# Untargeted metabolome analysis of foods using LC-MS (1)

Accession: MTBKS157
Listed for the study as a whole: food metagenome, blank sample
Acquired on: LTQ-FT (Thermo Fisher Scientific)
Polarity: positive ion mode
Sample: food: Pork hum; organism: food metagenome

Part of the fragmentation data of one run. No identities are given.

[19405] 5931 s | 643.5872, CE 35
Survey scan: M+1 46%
peak_mz,Abund
283.171,5
391.155,10
401.358,19
423.198,7
455.811,11
456.484,6
463.336,100
470.492,6
511.437,8
529.996,19
534.146,9
541.484,7
546.685,7
553.304,4
594.340,10
597.498,15
607.644,8
615.135,6
625.460,95
626.577,11
634.042,9

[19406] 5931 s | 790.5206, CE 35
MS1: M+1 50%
peak_mz,Abund
283.252,6
354.220,16
443.305,7
529.295,12
530.523,6
531.346,7
532.407,11
537.452,6
597.151,10
614.545,11
615.757,9
629.582,8
632.805,20
633.558,14
654.482,29
655.350,38
670.297,8
672.820,25
673.534,15
736.678,17
737.371,6
754.882,81
755.539,79
763.473,11
772.526,21
773.433,100
774.499,54
776.465,8

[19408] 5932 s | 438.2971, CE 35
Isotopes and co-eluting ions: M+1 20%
peak_mz,Abund
284.291,32
420.299,100

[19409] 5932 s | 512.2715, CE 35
peak_mz,Abund
241.082,72
285.838,47
453.938,38
466.781,55
494.292,100

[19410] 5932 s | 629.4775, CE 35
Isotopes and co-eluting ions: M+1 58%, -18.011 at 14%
peak_mz,Abund
475.336,6
513.355,6
529.416,5
555.625,6
583.473,4
593.107,5
593.809,5
606.895,8
611.465,100

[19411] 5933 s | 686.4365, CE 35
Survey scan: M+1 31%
peak_mz,Abund
278.987,8
290.186,25
319.370,9
327.230,15
332.260,17
338.174,37
354.383,8
356.194,46
357.106,48
359.323,18
401.927,6
414.415,17
418.453,8
434.298,100
505.213,8
529.536,4
547.561,8
609.486,14
611.185,5
629.671,16
642.462,5
646.503,20
651.394,6
654.919,32
669.140,13
678.120,5

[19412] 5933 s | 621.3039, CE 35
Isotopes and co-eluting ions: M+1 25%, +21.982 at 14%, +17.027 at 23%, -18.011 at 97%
peak_mz,Abund
361.341,18
373.116,17
434.181,7
436.143,24
493.449,20
531.482,9
553.667,9
576.207,9
585.448,7
601.075,37
603.305,100
606.426,32

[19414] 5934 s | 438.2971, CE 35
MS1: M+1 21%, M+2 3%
peak_mz,Abund
266.306,5
284.330,30
420.318,100

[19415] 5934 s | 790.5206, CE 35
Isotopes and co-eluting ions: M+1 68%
peak_mz,Abund
420.982,4
535.639,6
614.492,16
633.550,5
654.574,11
655.408,11
658.871,5
673.374,10
716.420,5
737.411,8
755.503,37
759.237,7
772.269,9
773.405,100
774.346,30

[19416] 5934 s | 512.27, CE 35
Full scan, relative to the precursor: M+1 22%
peak_mz,Abund
194.921,18
229.109,14
236.183,29
268.915,21
317.959,17
324.370,13
355.344,20
374.043,30
390.924,69
395.424,32
398.302,28
399.261,20
400.420,23
419.701,17
420.421,14
430.324,36
442.756,31
444.426,38
445.387,57
462.735,54
463.430,25
466.224,18
470.924,13
477.711,23
480.905,66
493.486,100
494.395,100
495.029,61

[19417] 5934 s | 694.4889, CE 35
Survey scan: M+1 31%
peak_mz,Abund
353.992,15
480.324,42
487.452,6
521.547,24
527.657,47
553.527,81
585.632,20
605.746,12
609.899,15
623.724,7
633.012,48
635.164,44
645.500,76
659.387,22
663.126,17
675.927,100
676.674,4
677.705,40

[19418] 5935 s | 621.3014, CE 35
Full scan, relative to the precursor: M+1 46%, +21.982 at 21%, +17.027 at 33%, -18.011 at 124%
peak_mz,Abund
308.212,22
311.187,98
350.380,39
392.216,46
441.388,17
479.437,19
489.100,100
567.420,45
592.425,49
603.150,57
603.773,31
